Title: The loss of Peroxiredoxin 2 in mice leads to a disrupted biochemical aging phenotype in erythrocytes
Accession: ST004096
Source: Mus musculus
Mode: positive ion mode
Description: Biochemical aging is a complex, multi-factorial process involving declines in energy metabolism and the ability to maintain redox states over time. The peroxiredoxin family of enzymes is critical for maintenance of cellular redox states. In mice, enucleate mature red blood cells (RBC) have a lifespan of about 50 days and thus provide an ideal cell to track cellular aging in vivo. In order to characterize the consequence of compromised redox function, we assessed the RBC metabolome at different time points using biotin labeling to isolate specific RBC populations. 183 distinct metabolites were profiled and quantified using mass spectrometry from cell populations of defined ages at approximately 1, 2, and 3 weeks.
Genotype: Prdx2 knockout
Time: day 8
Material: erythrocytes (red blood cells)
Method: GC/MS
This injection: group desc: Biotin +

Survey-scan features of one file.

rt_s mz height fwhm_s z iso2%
245 189.1 1.6e5 2 - -
245 206.3 1.5e5 2 - -
245 220.0 1.2e5 1 - -
245 63.1 1.0e5 2 - -
245 61.1 9.3e4 1 - -
245 117.9 6.7e4 1 - -
245 190.1 6.7e4 2 - -
245 62.3 6.6e4 2 - -
245 155.0 6.5e4 1 - -
245 60.0 6.0e4 2 - -
245 87.1 1.8e5 1 - -
245 205.1 1.8e5 1 - -
245 268.2 1.7e5 1 1 6
245 121.0 1.7e5 1 - -
245 130.1 1.7e5 1 - -
245 260.3 1.6e5 1 - -
245 57.1 1.5e5 1 - -
245 102.0 1.5e5 1 - -
245 170.0 1.4e5 1 - -
245 119.0 1.3e5 1 - -
245 118.2 1.3e5 2 - -
245 116.6 1.3e5 2 - -
245 103.0 1.3e5 1 - -
245 169.1 1.2e5 1 - -
245 89.0 1.1e5 1 - -
245 172.3 1.1e5 2 - -
245 225.2 9.7e4 2 1 -
245 98.9 9.6e4 1 - -
245 157.1 9.3e4 1 - -
245 121.8 6.4e4 2 - -
245 196.3 6.1e4 1 - -
246 188.2 2.1e5 9 - -
246 55.1 1.1e5 1 - -
246 104.1 9.6e4 2 - -
246 122.2 7.0e4 2 - -
246 113.2 6.7e4 1 - -
246 52.2 6.5e4 3 - -
247 281.1 1.6e5 20 - -
247 208.9 1.0e5 1 - -
247 146.4 8.8e4 1 - -
